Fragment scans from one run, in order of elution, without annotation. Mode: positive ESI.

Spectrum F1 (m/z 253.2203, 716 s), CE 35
197.1858 : 2 | 207.0752 : 100 | 208.1170 : 12

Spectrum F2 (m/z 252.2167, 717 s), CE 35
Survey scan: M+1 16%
207.0807 : 100 | 208.1306 : 12 | 209.1637 : 2 | 212.9314 : 2 | 235.1216 : 1

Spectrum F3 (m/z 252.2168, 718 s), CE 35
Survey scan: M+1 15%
193.1202 : 1 | 197.1142 : 1 | 207.1076 : 100 | 208.2356 : 13 | 209.0878 : 1 | 213.0114 : 1

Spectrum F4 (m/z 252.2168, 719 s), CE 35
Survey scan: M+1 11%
197.1880 : 2 | 207.0397 : 100 | 208.1277 : 8 | 213.1293 : 1

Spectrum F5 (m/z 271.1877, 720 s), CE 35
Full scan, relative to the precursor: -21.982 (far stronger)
85.0749 : 5 | 127.1065 : 19 | 141.1564 : 3 | 211.0817 : 6 | 215.1360 : 4 | 224.0366 : 5 | 225.0496 : 13 | 226.0648 : 5 | 227.0186 : 4 | 228.9933 : 47 | 229.9367 : 50 | 230.8902 : 100 | 235.1419 : 9 | 240.9896 : 3 | 242.1974 : 3 | 246.7694 : 8 | 248.7664 : 5 | 250.8307 : 4 | 252.1236 : 10 | 253.1194 : 43 | 254.2940 : 7 | 255.0922 : 6

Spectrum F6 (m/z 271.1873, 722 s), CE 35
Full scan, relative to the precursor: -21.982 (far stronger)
85.1134 : 8 | 99.1091 : 7 | 127.0323 : 15 | 137.0384 : 3 | 147.0539 : 3 | 176.9628 : 3 | 197.1489 : 4 | 211.1485 : 6 | 225.0456 : 16 | 226.1989 : 9 | 229.0131 : 48 | 229.8914 : 64 | 230.9416 : 100 | 234.9999 : 7 | 243.1374 : 6 | 246.8356 : 4 | 247.8765 : 4 | 250.9398 : 7 | 251.8490 : 9 | 253.0869 : 57 | 254.1806 : 20 | 255.1223 : 11

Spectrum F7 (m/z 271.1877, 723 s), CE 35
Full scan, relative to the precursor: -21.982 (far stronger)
85.0572 : 3 | 113.0635 : 3 | 127.1129 : 12 | 147.1538 : 4 | 185.1202 : 5 | 211.2141 : 3 | 224.0521 : 3 | 225.0213 : 15 | 226.1023 : 5 | 227.0715 : 7 | 228.1041 : 3 | 228.9279 : 38 | 230.0242 : 52 | 230.9954 : 100 | 235.1286 : 3 | 239.0237 : 3 | 242.9167 : 5 | 248.7236 : 5 | 250.0560 : 3 | 251.9126 : 4 | 253.0829 : 46 | 254.1188 : 12

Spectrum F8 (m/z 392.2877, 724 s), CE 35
149.0308 : 100 | 150.0854 : 10 | 166.9338 : 20 | 168.0804 : 2 | 260.1114 : 5 | 260.8038 : 10 | 278.9250 : 34 | 279.9387 : 5

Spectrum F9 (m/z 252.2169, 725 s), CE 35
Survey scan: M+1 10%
207.1235 : 100 | 208.2197 : 10 | 209.1654 : 2 | 211.0054 : 1 | 212.2051 : 1 | 213.1049 : 1 | 235.0776 : 2

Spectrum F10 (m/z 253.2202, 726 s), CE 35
151.1687 : 1 | 197.2147 : 2 | 207.1086 : 100 | 208.1928 : 9 | 209.1809 : 2 | 235.1044 : 3

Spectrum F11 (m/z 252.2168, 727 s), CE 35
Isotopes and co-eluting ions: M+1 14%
207.0732 : 100 | 208.2057 : 10 | 209.2293 : 2 | 210.9556 : 2 | 235.0649 : 2

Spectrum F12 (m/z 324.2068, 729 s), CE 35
212.0994 : 7 | 268.1989 : 100 | 269.1812 : 19 | 279.0403 : 15 | 280.0876 : 1 | 281.9998 : 2 | 282.9527 : 5 | 283.9869 : 2 | 305.1651 : 1 | 306.2059 : 1 | 307.2683 : 1

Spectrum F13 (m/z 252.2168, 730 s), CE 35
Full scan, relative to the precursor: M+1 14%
196.9867 : 1 | 207.0836 : 100 | 208.1330 : 11 | 210.8842 : 2 | 234.9964 : 4

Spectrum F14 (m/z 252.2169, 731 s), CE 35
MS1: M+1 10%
197.1516 : 1 | 207.1242 : 100 | 208.1624 : 12 | 209.2158 : 1 | 234.9249 : 2

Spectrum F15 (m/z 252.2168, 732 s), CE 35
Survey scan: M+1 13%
207.1300 : 100 | 208.2078 : 13 | 209.1688 : 2 | 211.0454 : 2 | 212.9815 : 1 | 235.0479 : 2

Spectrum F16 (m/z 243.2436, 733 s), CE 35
196.9066 : 3 | 198.1788 : 100 | 199.2305 : 1 | 200.9676 : 2 | 225.1140 : 4

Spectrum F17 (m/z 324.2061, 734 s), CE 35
212.1469 : 5 | 268.1241 : 100 | 269.2249 : 21 | 279.0075 : 15 | 281.9252 : 3 | 282.9239 : 7 | 284.0889 : 2 | 304.9896 : 1 | 306.0184 : 2 | 307.0273 : 1

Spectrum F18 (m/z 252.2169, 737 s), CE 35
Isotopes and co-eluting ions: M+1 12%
151.1892 : 1 | 197.1413 : 2 | 207.0965 : 100 | 208.1878 : 10 | 210.9827 : 1 | 213.0062 : 1 | 235.1977 : 1

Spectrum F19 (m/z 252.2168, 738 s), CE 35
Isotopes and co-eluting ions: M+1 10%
197.2130 : 2 | 207.0689 : 100 | 208.1283 : 11 | 211.0261 : 1 | 211.9728 : 1 | 235.0692 : 2

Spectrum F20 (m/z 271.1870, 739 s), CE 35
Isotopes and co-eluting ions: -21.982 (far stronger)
84.9987 : 7 | 127.0062 : 10 | 135.0765 : 1 | 135.8731 : 2 | 147.1843 : 2 | 152.8332 : 3 | 169.8875 : 1 | 186.0192 : 2 | 210.9550 : 2 | 224.0361 : 3 | 225.0214 : 7 | 226.0152 : 3 | 227.1763 : 6 | 229.0988 : 30 | 229.9686 : 31 | 230.9355 : 100 | 235.0934 : 4 | 246.7204 : 2 | 252.3088 : 14 | 253.1213 : 28 | 254.1824 : 9 | 255.0684 : 5

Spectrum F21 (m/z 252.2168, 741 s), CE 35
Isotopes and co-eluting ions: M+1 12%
151.0932 : 2 | 197.1191 : 1 | 207.1201 : 100 | 208.1035 : 12 | 211.0012 : 1 | 212.0263 : 1 | 212.8507 : 1 | 235.0150 : 2

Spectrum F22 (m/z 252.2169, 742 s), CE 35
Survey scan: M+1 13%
197.2101 : 2 | 207.1096 : 100 | 208.1063 : 10 | 209.2113 : 2 | 211.0800 : 1 | 235.0238 : 4 | 235.9905 : 1

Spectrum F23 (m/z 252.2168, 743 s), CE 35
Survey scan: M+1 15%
207.1107 : 100 | 208.0965 : 10 | 209.2178 : 1 | 235.0873 : 3

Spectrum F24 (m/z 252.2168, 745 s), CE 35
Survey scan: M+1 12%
207.1178 : 100 | 208.1463 : 9 | 209.1558 : 2 | 211.0618 : 1 | 235.0953 : 3

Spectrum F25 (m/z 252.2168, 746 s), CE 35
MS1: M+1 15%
207.0957 : 100 | 208.1947 : 10 | 235.2421 : 1

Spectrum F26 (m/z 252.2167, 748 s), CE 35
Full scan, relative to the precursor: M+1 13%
197.1172 : 3 | 207.0984 : 100 | 208.0596 : 10 | 209.1035 : 2 | 210.9573 : 2 | 235.0990 : 2

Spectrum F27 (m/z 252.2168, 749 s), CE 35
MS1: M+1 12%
151.0918 : 1 | 197.0895 : 1 | 207.0539 : 100 | 208.0533 : 9 | 209.1112 : 1 | 213.0838 : 1 | 234.9999 : 2

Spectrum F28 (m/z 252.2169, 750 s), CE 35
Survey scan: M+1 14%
151.0746 : 2 | 207.1138 : 100 | 208.1581 : 13 | 235.0775 : 2

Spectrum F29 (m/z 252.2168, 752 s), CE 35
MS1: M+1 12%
197.1236 : 2 | 207.1160 : 100 | 208.1910 : 11 | 210.9953 : 1 | 212.0358 : 1 | 234.9578 : 3

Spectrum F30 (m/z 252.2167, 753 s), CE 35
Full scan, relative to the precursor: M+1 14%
207.0894 : 100 | 208.2024 : 9 | 209.0708 : 1 | 210.9452 : 1 | 213.1102 : 1 | 235.0043 : 1 | 236.1395 : 2

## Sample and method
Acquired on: LTQ-FT (Thermo Fisher Scientific)
Sample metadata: blank injection
Title: Lotus japonicus flower metabolite analysis
